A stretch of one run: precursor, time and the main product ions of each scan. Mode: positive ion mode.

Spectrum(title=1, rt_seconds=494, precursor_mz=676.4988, m_z=[117.0894, 165.0894, 184.0727, 337.1036, 338.1052, 365.1333, 366.1393, 674.4100], y=[6, 4, 11, 50, 5, 100, 12, 15])

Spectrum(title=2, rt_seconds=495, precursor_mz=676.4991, m_z=[163.0745, 184.0698, 337.1039, 338.1033, 365.1335, 366.1313, 674.4067, 674.9077], y=[6, 6, 49, 5, 100, 6, 7, 6])

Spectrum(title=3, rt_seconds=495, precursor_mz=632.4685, m_z=[121.0642, 147.0791, 165.0913, 177.1140, 201.0381, 261.1075, 289.2574, 323.0824, 333.2730, 337.1028, 365.1347, 367.1181, 445.3117, 489.3413, 613.4214, 629.2470, 630.3807, 630.8796], y=[27, 27, 21, 38, 19, 21, 20, 22, 25, 19, 25, 22, 22, 33, 20, 17, 100, 40])

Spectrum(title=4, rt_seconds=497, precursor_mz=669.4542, m_z=[85.1000, 133.0828, 177.1084, 221.1366, 285.2788, 325.1979, 326.1996, 337.1133, 365.1355, 366.1383, 369.2942, 459.2754, 655.4956, 661.9286, 663.4225, 663.9180, 667.3157, 667.4488], y=[8, 10, 15, 7, 7, 50, 10, 12, 100, 29, 7, 9, 21, 8, 15, 8, 7, 7])

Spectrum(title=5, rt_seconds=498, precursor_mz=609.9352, m_z=[117.0927, 133.0869, 175.1310, 177.1153, 186.1211, 233.1767, 273.1817, 291.2103, 313.1936, 337.1003, 395.3698, 396.3703, 411.3629, 412.3644, 425.3278, 590.9249, 607.4005, 608.3723], y=[44, 21, 36, 20, 25, 40, 16, 20, 14, 17, 47, 25, 47, 14, 15, 13, 13, 100])

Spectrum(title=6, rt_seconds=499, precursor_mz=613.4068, m_z=[80.0539, 118.0958, 134.0892, 147.1173, 149.0642, 245.0630, 262.1413, 337.1062, 371.2436, 407.2438, 411.3628, 429.2870, 447.3156, 448.2998, 487.2946, 605.8764, 611.3932, 613.4108], y=[7, 4, 4, 5, 4, 6, 4, 8, 5, 4, 9, 11, 7, 5, 4, 5, 6, 100])

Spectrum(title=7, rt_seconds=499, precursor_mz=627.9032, m_z=[89.0603, 133.0866, 177.1146, 229.2164, 273.2422, 325.1961, 327.2040, 337.0977, 393.3466, 411.3657, 415.2489, 416.2537, 611.4695, 612.4721, 617.4114, 619.3900, 619.8985, 625.3807], y=[34, 100, 60, 28, 30, 94, 22, 22, 33, 60, 43, 25, 82, 23, 35, 39, 33, 23])

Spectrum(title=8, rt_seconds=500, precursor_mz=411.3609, m_z=[82.0699, 95.0865, 109.0964, 121.0665, 145.1032, 157.1039, 159.1144, 161.0978, 171.1243, 173.0942, 173.1320, 184.1200, 229.0917, 244.1447, 252.1464, 271.2104, 278.1287, 313.2544], y=[50, 57, 44, 100, 58, 76, 53, 76, 68, 46, 45, 48, 42, 41, 55, 62, 46, 65])

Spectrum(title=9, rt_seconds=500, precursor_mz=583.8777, m_z=[125.0022, 133.0856, 169.0273, 177.1086, 221.1376, 233.1510, 283.1749, 309.0571, 327.1954, 337.1076, 383.1290, 389.1527, 499.1931, 505.2968, 567.4454, 575.3647, 575.8653, 581.3903], y=[19, 100, 29, 46, 34, 20, 20, 26, 21, 33, 20, 25, 25, 26, 54, 48, 30, 24])

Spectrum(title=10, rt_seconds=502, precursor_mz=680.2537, m_z=[337.1028, 338.1098, 365.1353, 366.1390, 677.2367], y=[48, 12, 100, 31, 6])

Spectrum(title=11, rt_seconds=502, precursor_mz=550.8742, m_z=[133.0851, 235.1328, 289.0425, 337.1076, 548.3740, 549.3725], y=[9, 5, 4, 7, 6, 100])

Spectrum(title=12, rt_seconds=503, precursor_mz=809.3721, m_z=[184.0734, 337.1026, 439.1961, 495.2557, 496.2554, 497.2612], y=[16, 12, 4, 100, 31, 5])

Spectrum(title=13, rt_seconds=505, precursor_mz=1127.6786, m_z=[117.0668, 222.8759, 407.3255, 496.3193, 501.2707, 509.2716, 533.3630, 540.2942, 561.0540, 578.2830, 617.8206, 687.8547, 696.3815, 809.5327, 833.1271, 894.3730, 1125.5171, 1127.6763], y=[7, 7, 7, 8, 7, 7, 7, 7, 12, 13, 7, 8, 8, 7, 7, 8, 10, 100])

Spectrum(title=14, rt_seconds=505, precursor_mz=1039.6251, m_z=[177.1104, 182.1197, 289.1907, 357.2366, 380.9747, 411.3669, 417.2160, 430.3636, 480.9284, 538.4745, 568.3845, 571.6415, 575.0572, 590.2931, 604.6354, 633.3352, 948.0817, 1039.6257], y=[6, 7, 6, 5, 6, 11, 6, 5, 8, 6, 6, 6, 5, 6, 7, 5, 5, 100])

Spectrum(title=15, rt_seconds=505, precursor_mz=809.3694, m_z=[146.9805, 164.9190, 184.0710, 190.1339, 221.0865, 249.8133, 283.1801, 293.1747, 337.1035, 393.1893, 448.5075, 465.2801, 495.2552, 496.2598, 497.2739, 497.8112, 498.2804, 807.5634], y=[8, 8, 30, 7, 6, 6, 9, 7, 44, 11, 7, 8, 100, 24, 13, 7, 7, 7])

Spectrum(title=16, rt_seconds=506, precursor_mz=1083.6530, m_z=[187.1225, 247.1369, 249.1187, 251.1243, 287.0804, 385.1916, 420.2334, 511.2567, 537.3646, 593.8041, 603.5238, 604.3105, 609.3214, 615.4222, 616.4260, 682.8546, 1081.5288, 1083.6481], y=[7, 8, 6, 9, 7, 8, 7, 9, 7, 7, 7, 6, 7, 14, 8, 7, 9, 100])

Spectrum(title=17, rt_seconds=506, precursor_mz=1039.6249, m_z=[149.0586, 263.1600, 311.2080, 395.3769, 429.3421, 442.2231, 442.7539, 446.8805, 454.9643, 470.8382, 506.9325, 572.8040, 598.3090, 622.5037, 649.7397, 697.6924, 1034.6979, 1039.6240], y=[9, 8, 7, 6, 6, 8, 6, 7, 6, 7, 8, 9, 7, 9, 8, 8, 7, 100])

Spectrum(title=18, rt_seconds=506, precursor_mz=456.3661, m_z=[91.0554, 121.0628, 145.0983, 147.1168, 161.0464, 162.1330, 171.1138, 173.1305, 183.0997, 189.1631, 203.1449, 248.1356, 255.2112, 271.1531, 337.7556, 395.3636, 403.3339, 422.3430], y=[55, 92, 53, 52, 62, 49, 50, 82, 50, 74, 58, 64, 78, 60, 52, 100, 80, 54])

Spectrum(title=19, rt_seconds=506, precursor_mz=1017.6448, m_z=[87.0422, 133.0822, 185.1891, 233.1729, 311.1490, 373.2044, 380.7113, 457.7346, 576.3125, 589.2715, 598.9537, 617.6192, 996.6616, 997.6581, 1013.5132, 1014.5030, 1015.4872, 1017.6448], y=[9, 17, 11, 11, 7, 7, 7, 9, 7, 8, 7, 7, 25, 10, 25, 26, 8, 100])

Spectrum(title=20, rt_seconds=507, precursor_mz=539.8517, m_z=[131.0787, 133.0849, 177.1109, 185.1916, 213.0529, 249.1753, 265.1596, 327.2038, 328.1987, 337.1013, 345.1367, 433.1844, 455.1480, 521.2342, 523.4216, 531.8325, 537.3107, 537.3713], y=[31, 100, 67, 37, 48, 38, 29, 44, 48, 54, 34, 36, 35, 31, 31, 32, 32, 35])

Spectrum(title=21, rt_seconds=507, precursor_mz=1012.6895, m_z=[177.1123, 240.1473, 326.9959, 368.2283, 425.8854, 459.2595, 547.3303, 578.8774, 579.6249, 591.3466, 635.3923, 777.8740, 815.3962, 995.6586, 996.6706, 998.6771, 1009.5223, 1009.6042], y=[10, 11, 17, 11, 12, 13, 13, 13, 11, 15, 16, 10, 11, 100, 49, 13, 12, 11])

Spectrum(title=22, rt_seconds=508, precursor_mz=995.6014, m_z=[75.1005, 139.0738, 147.0477, 197.0849, 241.1550, 309.9665, 310.2816, 398.6790, 418.1169, 451.2749, 457.3781, 631.2823, 683.3625, 690.3232, 701.3297, 751.4883, 955.4692, 995.5996], y=[5, 4, 4, 5, 7, 4, 6, 4, 4, 4, 5, 5, 4, 5, 4, 6, 4, 100])

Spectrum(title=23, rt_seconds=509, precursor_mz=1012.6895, m_z=[117.0899, 141.1618, 177.1088, 185.1882, 229.2159, 265.1686, 273.2399, 463.2658, 490.2366, 492.0573, 497.3658, 591.3533, 625.9828, 860.8685, 995.6656, 996.6672, 997.6842, 1008.7068], y=[17, 8, 8, 9, 8, 8, 30, 9, 8, 8, 9, 11, 11, 9, 100, 39, 13, 9])

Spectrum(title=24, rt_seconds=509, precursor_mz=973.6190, m_z=[123.0817, 141.1683, 157.1014, 159.0960, 228.1647, 233.0888, 471.3456, 491.3930, 499.3640, 503.3329, 660.3705, 687.3555, 739.3736, 952.6464, 953.6336, 969.4547, 971.5973, 973.6186], y=[6, 5, 5, 6, 5, 5, 8, 5, 5, 6, 5, 6, 5, 13, 8, 7, 7, 100])

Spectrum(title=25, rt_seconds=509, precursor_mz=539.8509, m_z=[103.0734, 133.0857, 177.1097, 213.0515, 302.3091, 323.0927, 349.1134, 353.7183, 367.1107, 411.1389, 433.1914, 455.1663, 461.2560, 499.1917, 523.4139, 525.2889, 537.3363, 537.3874], y=[57, 98, 100, 54, 44, 50, 43, 60, 45, 75, 39, 40, 45, 47, 64, 45, 69, 65])

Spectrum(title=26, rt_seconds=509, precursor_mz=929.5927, m_z=[185.1902, 189.1077, 309.2143, 337.1010, 353.0154, 381.2350, 439.3553, 455.1584, 462.2740, 483.5599, 606.3451, 615.4326, 631.3936, 732.8220, 863.5349, 908.6243, 927.4501, 929.5875], y=[8, 7, 7, 7, 8, 7, 10, 7, 7, 8, 9, 8, 7, 7, 7, 12, 21, 100])

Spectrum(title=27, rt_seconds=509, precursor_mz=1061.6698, m_z=[128.0662, 273.2436, 337.0959, 370.1936, 371.1758, 419.7396, 471.1475, 577.3004, 580.2912, 616.4213, 665.3345, 704.3569, 1039.7094, 1040.6888, 1041.7064, 1059.7106, 1059.8186, 1061.6768], y=[8, 8, 11, 7, 7, 9, 12, 9, 8, 9, 9, 8, 14, 27, 15, 14, 11, 100])

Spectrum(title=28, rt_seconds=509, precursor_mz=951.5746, m_z=[158.1223, 163.0788, 221.1099, 267.1202, 342.7019, 368.1964, 431.3445, 441.2478, 476.9893, 483.3912, 493.3505, 497.2963, 499.3621, 519.2494, 615.4323, 671.1827, 949.6739, 951.5761], y=[5, 6, 5, 5, 6, 5, 5, 8, 6, 6, 6, 7, 7, 8, 5, 5, 12, 100])

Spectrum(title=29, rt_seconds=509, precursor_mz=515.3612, m_z=[124.9967, 131.0927, 147.1173, 177.1074, 207.0209, 209.1636, 223.0217, 231.0595, 249.1136, 375.1997, 397.2673, 439.2452, 455.3077, 498.3839, 499.2013, 500.3589, 513.3651, 515.3635], y=[10, 9, 7, 10, 8, 9, 16, 10, 8, 7, 10, 17, 12, 11, 14, 8, 22, 100])

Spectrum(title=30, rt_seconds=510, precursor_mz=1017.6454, m_z=[157.1234, 267.1715, 291.2249, 329.2448, 408.2166, 410.3896, 506.3430, 554.6578, 602.3177, 806.6329, 854.5745, 996.6541, 997.6509, 998.6732, 1013.4806, 1014.5023, 1015.5082, 1017.6465], y=[6, 5, 7, 5, 5, 5, 5, 6, 6, 5, 5, 10, 8, 7, 6, 8, 6, 100])

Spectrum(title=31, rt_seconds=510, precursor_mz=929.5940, m_z=[95.0675, 133.0836, 273.2399, 277.1510, 300.2866, 422.7748, 441.3290, 463.2864, 524.2756, 574.7720, 577.3752, 601.3267, 615.2981, 729.7940, 908.6201, 909.6340, 927.4480, 929.5929], y=[3, 3, 3, 3, 3, 4, 3, 3, 3, 4, 4, 4, 3, 4, 8, 10, 13, 100])

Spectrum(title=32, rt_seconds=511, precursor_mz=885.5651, m_z=[113.0605, 149.0897, 189.1135, 228.1298, 265.1411, 269.1678, 276.2052, 330.9822, 365.1311, 455.1813, 490.3436, 515.3652, 533.3993, 819.5096, 821.4224, 864.5959, 883.4968, 885.5677], y=[4, 4, 5, 4, 4, 4, 6, 4, 9, 4, 4, 4, 4, 5, 4, 4, 8, 100])

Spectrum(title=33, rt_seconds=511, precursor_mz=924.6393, m_z=[907.6101, 908.6105, 922.0087, 923.0137], y=[14, 6, 100, 22])

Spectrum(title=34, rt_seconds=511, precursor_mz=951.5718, m_z=[119.0842, 283.1609, 337.0937, 338.1020, 472.1760, 483.3846, 499.3675, 591.2924, 601.3196, 601.3727, 602.3244, 605.3314, 607.2955, 760.9276, 776.3232, 912.3642, 949.5729, 951.5745], y=[6, 7, 6, 9, 7, 7, 8, 6, 7, 10, 7, 8, 6, 7, 8, 6, 6, 100])

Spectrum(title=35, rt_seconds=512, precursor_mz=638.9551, m_z=[117.0906, 157.1236, 175.1318, 186.1214, 233.1723, 291.2118, 292.2238, 325.2002, 326.1991, 331.2135, 337.1028, 389.2553, 395.3705, 447.2900, 505.3357, 621.4214, 637.2950, 637.4281], y=[30, 15, 47, 15, 63, 27, 21, 100, 23, 16, 75, 19, 18, 20, 15, 18, 40, 18])

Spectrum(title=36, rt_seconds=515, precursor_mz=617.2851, m_z=[143.1041, 169.0298, 173.0760, 175.1490, 203.0523, 211.0166, 227.1362, 247.2219, 319.1760, 337.1296, 411.3772, 481.2646, 561.2187, 599.4224, 614.4210, 615.3729, 615.4229, 617.2831], y=[5, 6, 5, 5, 8, 6, 5, 4, 5, 5, 5, 6, 8, 8, 8, 11, 39, 100])

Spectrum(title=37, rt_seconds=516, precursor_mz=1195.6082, m_z=[601.3094, 602.3105, 617.2863, 618.2888, 619.2827], y=[15, 4, 100, 26, 13])

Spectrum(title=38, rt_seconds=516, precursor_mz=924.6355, m_z=[601.3036, 907.6103, 908.6171, 922.0099, 923.0180], y=[8, 16, 8, 100, 18])

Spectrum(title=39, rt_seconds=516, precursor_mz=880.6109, m_z=[133.0838, 141.1645, 185.1913, 221.1403, 229.2154, 265.1718, 273.2401, 309.1959, 415.2393, 419.3133, 591.3442, 601.3177, 723.4155, 724.4250, 863.5822, 864.5886, 865.5811, 878.5278], y=[12, 14, 21, 11, 9, 9, 12, 13, 14, 10, 14, 9, 16, 10, 100, 51, 10, 11])

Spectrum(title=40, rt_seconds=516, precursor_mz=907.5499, m_z=[117.0898, 207.1239, 243.0979, 315.0980, 481.2719, 482.2751, 489.4044, 498.2563, 528.6414, 539.4583, 579.2719, 601.3139, 602.3131, 602.4869, 603.3137, 727.4029, 905.5648, 907.5474], y=[4, 4, 5, 4, 6, 7, 4, 4, 4, 5, 5, 81, 59, 4, 19, 4, 5, 100])

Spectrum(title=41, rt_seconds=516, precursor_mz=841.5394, m_z=[133.0905, 184.0749, 261.1357, 262.1398, 291.2286, 481.2791, 527.2437, 541.3868, 601.3124, 602.3139, 603.3146, 659.5500, 662.6104, 795.2958, 821.5667, 838.6271, 839.5477, 841.5373], y=[6, 18, 10, 8, 8, 5, 10, 6, 99, 32, 14, 5, 5, 6, 10, 7, 22, 100])

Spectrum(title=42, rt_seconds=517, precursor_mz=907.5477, m_z=[167.0344, 184.0721, 206.2029, 264.1507, 267.1604, 303.2261, 337.0944, 392.2097, 427.1100, 435.3330, 452.2930, 591.3204, 593.3347, 601.3102, 602.3140, 603.3306, 905.5085, 907.5486], y=[3, 6, 3, 3, 3, 4, 4, 6, 3, 4, 3, 4, 3, 55, 30, 5, 4, 100])

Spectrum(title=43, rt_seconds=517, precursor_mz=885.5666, m_z=[177.1108, 235.1461, 253.0753, 273.2551, 284.0306, 304.3211, 411.1386, 436.4615, 573.3092, 601.3093, 602.3013, 603.3181, 627.5199, 654.0436, 675.4764, 864.5853, 865.5817, 885.5656], y=[7, 4, 3, 3, 3, 3, 4, 3, 3, 11, 7, 3, 3, 3, 4, 4, 9, 100])

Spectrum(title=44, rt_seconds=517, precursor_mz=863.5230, m_z=[125.0965, 227.1282, 267.1164, 347.2671, 384.1785, 405.2651, 457.3258, 492.3080, 521.3243, 533.3561, 581.2684, 594.3607, 601.3039, 607.7739, 679.6286, 860.6080, 861.5503, 863.5211], y=[3, 5, 3, 4, 3, 4, 3, 3, 3, 3, 3, 3, 5, 3, 3, 3, 4, 100])

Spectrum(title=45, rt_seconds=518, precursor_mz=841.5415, m_z=[215.1331, 219.8869, 242.0196, 261.1287, 261.2135, 366.1404, 381.1946, 411.1422, 481.2686, 489.3338, 502.2929, 519.3256, 524.3061, 600.0561, 601.3068, 602.3121, 839.5634, 841.5363], y=[5, 5, 5, 10, 5, 8, 5, 8, 11, 15, 5, 5, 5, 5, 46, 11, 9, 100])

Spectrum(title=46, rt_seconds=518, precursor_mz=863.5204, m_z=[133.0805, 138.0878, 163.0680, 207.0982, 351.2469, 399.2401, 433.3111, 451.2717, 484.2638, 521.2888, 534.3148, 549.3025, 601.3180, 666.5588, 860.5914, 861.4298, 861.5634, 863.5185], y=[3, 3, 3, 6, 3, 3, 3, 3, 3, 5, 3, 5, 6, 3, 3, 3, 6, 100])

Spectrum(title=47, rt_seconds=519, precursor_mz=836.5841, m_z=[133.0854, 141.1663, 184.0699, 229.2173, 321.2450, 371.2167, 468.3604, 481.2715, 521.2739, 523.2883, 547.3192, 577.5094, 601.3134, 602.3019, 819.5576, 820.5500, 821.5486, 833.5372], y=[12, 15, 22, 9, 11, 10, 9, 11, 10, 13, 16, 9, 49, 13, 100, 36, 22, 10])

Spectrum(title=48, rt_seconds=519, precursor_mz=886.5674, m_z=[161.1308, 177.0705, 177.1176, 199.1342, 377.1601, 385.2226, 445.3248, 484.4153, 495.7362, 554.3512, 554.3999, 575.2910, 596.3684, 601.3014, 609.3439, 759.4647, 819.4941, 886.5675], y=[10, 4, 7, 7, 6, 4, 7, 5, 6, 5, 5, 23, 4, 15, 5, 5, 7, 100])

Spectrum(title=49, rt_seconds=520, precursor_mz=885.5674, m_z=[89.0577, 184.0749, 203.1156, 230.2229, 262.8282, 399.2304, 483.3745, 489.3394, 495.2445, 533.3688, 575.2900, 601.3155, 605.5388, 696.4266, 863.5887, 864.5835, 865.5928, 885.5682], y=[3, 3, 3, 3, 3, 3, 4, 4, 3, 3, 6, 4, 5, 3, 3, 8, 3, 100])

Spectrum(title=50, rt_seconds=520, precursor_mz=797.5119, m_z=[184.0707, 194.9977, 221.1437, 291.2290, 327.2041, 337.1033, 355.2875, 395.3560, 411.1373, 419.2218, 445.3121, 461.2751, 481.2748, 482.2674, 483.3809, 489.3408, 795.5411, 797.5204], y=[23, 8, 6, 7, 6, 21, 6, 5, 7, 6, 8, 5, 45, 7, 13, 5, 7, 100])

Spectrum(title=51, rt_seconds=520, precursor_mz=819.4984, m_z=[147.1150, 184.0717, 321.2347, 337.0992, 365.1323, 390.2612, 416.2546, 453.2255, 479.2589, 481.2676, 510.1894, 518.2465, 541.3718, 608.3239, 655.6010, 701.4597, 707.5117, 819.4977], y=[4, 7, 4, 4, 6, 4, 5, 5, 8, 6, 4, 5, 4, 4, 5, 4, 5, 100])

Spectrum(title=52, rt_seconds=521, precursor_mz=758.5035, m_z=[109.0985, 169.1201, 177.1065, 184.0734, 185.0816, 220.1159, 239.1440, 291.2313, 374.1899, 408.2381, 435.2188, 445.2190, 572.3942, 685.4661, 745.5938, 755.4870, 756.5058, 758.4982], y=[8, 8, 9, 100, 7, 8, 11, 9, 8, 10, 8, 8, 8, 7, 8, 8, 9, 60])

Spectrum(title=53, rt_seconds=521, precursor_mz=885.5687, m_z=[117.0925, 133.0892, 135.0833, 184.1142, 221.1415, 274.2356, 279.2271, 293.2115, 367.1110, 401.2872, 425.2430, 483.3791, 507.2684, 515.3477, 541.3013, 864.5909, 865.5835, 885.5680], y=[3, 3, 3, 3, 4, 3, 3, 4, 4, 3, 3, 3, 3, 3, 6, 6, 3, 100])

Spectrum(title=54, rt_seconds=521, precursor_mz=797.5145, m_z=[79.0550, 89.0581, 142.1598, 184.0759, 227.1226, 337.1084, 385.2825, 411.3535, 427.3542, 481.2746, 481.3687, 482.2802, 483.3708, 484.3913, 601.3154, 682.3415, 795.5409, 797.5138], y=[4, 4, 4, 18, 6, 8, 5, 4, 4, 11, 5, 10, 5, 5, 5, 5, 4, 100])

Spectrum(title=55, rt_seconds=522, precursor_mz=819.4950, m_z=[184.0760, 185.0583, 245.1707, 247.0880, 274.2439, 290.1844, 293.1366, 321.2050, 333.2090, 339.2392, 365.1442, 395.0187, 411.1670, 431.0554, 507.3021, 569.3225, 636.5942, 819.4970], y=[13, 4, 3, 7, 4, 3, 3, 6, 3, 3, 6, 5, 4, 4, 3, 3, 7, 100])

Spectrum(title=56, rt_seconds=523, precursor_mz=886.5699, m_z=[125.1014, 247.1740, 303.2331, 309.2766, 365.1415, 383.2716, 411.1419, 437.2324, 445.3156, 456.1607, 489.3376, 519.2874, 525.9167, 565.0720, 577.4072, 711.2858, 883.5679, 886.5751], y=[8, 8, 11, 10, 17, 7, 9, 7, 17, 8, 12, 8, 9, 11, 7, 8, 9, 100])

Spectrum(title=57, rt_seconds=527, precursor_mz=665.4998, m_z=[115.0768, 117.0924, 173.1171, 175.1323, 233.1741, 234.1810, 291.2155, 296.8106, 325.1939, 337.1035, 349.2671, 365.1371, 389.2500, 447.2883, 487.3246, 621.4011, 663.4180, 663.4630], y=[19, 80, 18, 91, 100, 12, 54, 12, 24, 14, 16, 50, 18, 15, 15, 12, 23, 19])

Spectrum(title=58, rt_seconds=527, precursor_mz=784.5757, m_z=[117.0916, 146.9913, 164.9187, 184.0730, 185.0767, 219.0985, 291.2291, 308.2695, 309.2768, 310.2806, 337.1012, 353.2962, 445.2318, 467.2618, 551.3117, 591.4443, 603.5341, 781.4966], y=[9, 11, 10, 100, 12, 8, 8, 8, 90, 28, 13, 11, 8, 10, 14, 7, 10, 8])

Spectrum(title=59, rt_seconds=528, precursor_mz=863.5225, m_z=[177.1099, 551.3186, 552.3203, 553.3278, 605.5377, 863.5248], y=[6, 100, 23, 6, 4, 54])

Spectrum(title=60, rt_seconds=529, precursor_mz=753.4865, m_z=[88.0513, 108.0853, 167.1053, 184.0721, 221.1364, 249.2222, 327.2165, 337.1008, 364.2627, 445.3127, 481.2446, 505.3459, 514.3922, 618.4452, 732.5098, 751.4565, 751.5295, 753.4894], y=[5, 5, 6, 11, 5, 5, 7, 4, 5, 5, 5, 5, 4, 4, 6, 5, 10, 100])

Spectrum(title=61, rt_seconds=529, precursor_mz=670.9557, m_z=[115.0745, 117.0925, 175.1323, 186.1206, 233.1739, 235.1875, 244.1627, 291.2157, 325.1922, 365.1306, 389.2534, 447.2867, 505.3342, 562.3721, 563.3766, 621.4268, 669.4417, 670.9526], y=[11, 20, 22, 19, 45, 12, 16, 13, 23, 21, 28, 23, 23, 11, 11, 11, 16, 100])

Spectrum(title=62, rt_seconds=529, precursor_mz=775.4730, m_z=[142.0892, 177.1098, 184.0722, 195.0096, 258.2618, 278.2534, 296.2571, 311.2878, 365.1344, 375.2038, 471.3248, 488.3133, 578.5171, 579.5277, 596.5201, 603.5190, 773.5316, 775.4691], y=[4, 4, 41, 8, 4, 4, 7, 5, 7, 4, 4, 4, 8, 5, 9, 4, 8, 100])

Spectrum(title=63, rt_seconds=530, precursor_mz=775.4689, m_z=[164.0791, 184.0729, 221.1367, 225.1828, 278.2496, 297.2399, 300.2851, 317.2228, 365.1302, 389.2758, 407.2432, 576.4878, 578.5128, 596.5325, 633.4622, 773.4575, 773.5355, 775.4706], y=[4, 36, 4, 4, 7, 4, 5, 4, 4, 4, 3, 4, 5, 7, 3, 7, 4, 100])

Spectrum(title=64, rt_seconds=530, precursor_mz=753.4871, m_z=[99.0791, 117.0902, 137.0958, 184.0728, 233.1698, 323.0889, 337.1097, 338.1172, 365.1373, 389.1668, 401.2948, 436.2009, 439.3138, 445.3091, 497.8342, 564.3786, 751.5109, 753.4846], y=[5, 5, 4, 8, 6, 9, 5, 6, 4, 5, 6, 4, 4, 9, 4, 4, 7, 100])

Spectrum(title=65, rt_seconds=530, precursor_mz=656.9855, m_z=[89.0586, 108.0850, 117.0826, 133.0855, 150.0943, 157.1259, 175.1332, 200.9563, 233.1758, 291.2172, 309.2801, 310.2809, 337.1035, 345.1514, 453.3240, 502.8665, 505.3336, 655.4561], y=[56, 48, 45, 45, 49, 40, 100, 42, 46, 55, 45, 85, 64, 42, 48, 49, 47, 86])

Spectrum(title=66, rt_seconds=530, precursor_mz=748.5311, m_z=[81.0710, 89.0606, 133.0849, 141.1625, 149.1341, 184.0712, 184.1238, 227.1271, 229.2166, 239.1606, 247.1956, 337.1060, 399.2671, 520.3692, 591.3405, 731.5078, 745.5084, 746.4978], y=[6, 7, 10, 7, 6, 100, 5, 6, 5, 7, 5, 6, 5, 6, 5, 19, 34, 16])

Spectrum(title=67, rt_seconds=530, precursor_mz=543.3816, m_z=[109.1090, 177.0539, 179.0698, 193.0529, 195.0675, 205.0467, 223.0597, 225.0745, 241.0741, 251.0522, 251.1342, 266.2918, 269.0669, 279.1197, 307.1163, 375.2490, 541.4077, 543.3860], y=[9, 26, 26, 9, 9, 24, 74, 10, 13, 100, 10, 8, 26, 12, 15, 9, 26, 98])

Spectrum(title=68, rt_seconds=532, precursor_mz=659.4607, m_z=[589.3522, 643.4448, 644.4526, 657.4517, 659.4554], y=[5, 8, 10, 100, 15])

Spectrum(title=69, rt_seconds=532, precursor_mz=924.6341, m_z=[907.6078, 921.5692, 922.0087, 923.0142], y=[12, 4, 100, 22])

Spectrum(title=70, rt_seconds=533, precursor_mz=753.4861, m_z=[133.0898, 135.1159, 184.0710, 239.1463, 280.0608, 323.0842, 325.1994, 337.1019, 356.0822, 357.2565, 365.1372, 401.2829, 402.2960, 445.3078, 489.3341, 508.2708, 751.5061, 753.4855], y=[2, 2, 2, 4, 2, 4, 3, 6, 2, 3, 4, 5, 3, 4, 4, 2, 4, 100])

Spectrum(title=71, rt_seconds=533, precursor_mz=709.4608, m_z=[233.1530, 295.2282, 323.0876, 337.1022, 357.2576, 365.1343, 366.1386, 367.1068, 401.2893, 402.2890, 445.3077, 481.2497, 705.3795, 706.3843, 706.4999, 707.3913, 707.4785, 709.4622], y=[3, 4, 8, 4, 5, 23, 4, 4, 12, 4, 3, 3, 3, 6, 4, 7, 6, 100])

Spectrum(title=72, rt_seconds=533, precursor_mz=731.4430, m_z=[102.0645, 158.1246, 167.0666, 184.0738, 217.0501, 237.0909, 257.1912, 278.1060, 301.2105, 337.1040, 365.1360, 385.2727, 539.3336, 554.4368, 627.3641, 729.4521, 729.5178, 731.4428], y=[3, 3, 3, 22, 3, 3, 4, 3, 3, 6, 8, 3, 3, 3, 3, 12, 5, 100])

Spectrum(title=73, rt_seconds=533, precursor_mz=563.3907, m_z=[165.0846, 193.0476, 207.0972, 207.1339, 208.1017, 208.1386, 239.0502, 249.1468, 251.1257, 262.2385, 267.1533, 313.1337, 337.0975, 339.2488, 505.2925, 509.2693, 561.3823, 563.3914], y=[10, 9, 11, 100, 9, 16, 10, 14, 21, 12, 15, 9, 9, 10, 11, 10, 20, 14])

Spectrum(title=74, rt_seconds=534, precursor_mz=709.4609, m_z=[109.1036, 137.0582, 178.1302, 279.0587, 337.0979, 339.2559, 357.2538, 365.1335, 366.1338, 367.1068, 401.2864, 445.3109, 663.3748, 675.4437, 706.4644, 707.3957, 707.4642, 709.4586], y=[5, 4, 4, 7, 6, 4, 5, 15, 6, 5, 10, 4, 3, 3, 9, 15, 8, 100])

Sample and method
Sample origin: Homo sapiens
MS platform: maXis
Study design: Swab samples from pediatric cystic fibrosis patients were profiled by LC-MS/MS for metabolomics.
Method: maXis LC-MS/MS
Clinical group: pediatric cystic fibrosis
Project: Pediatric CF samples
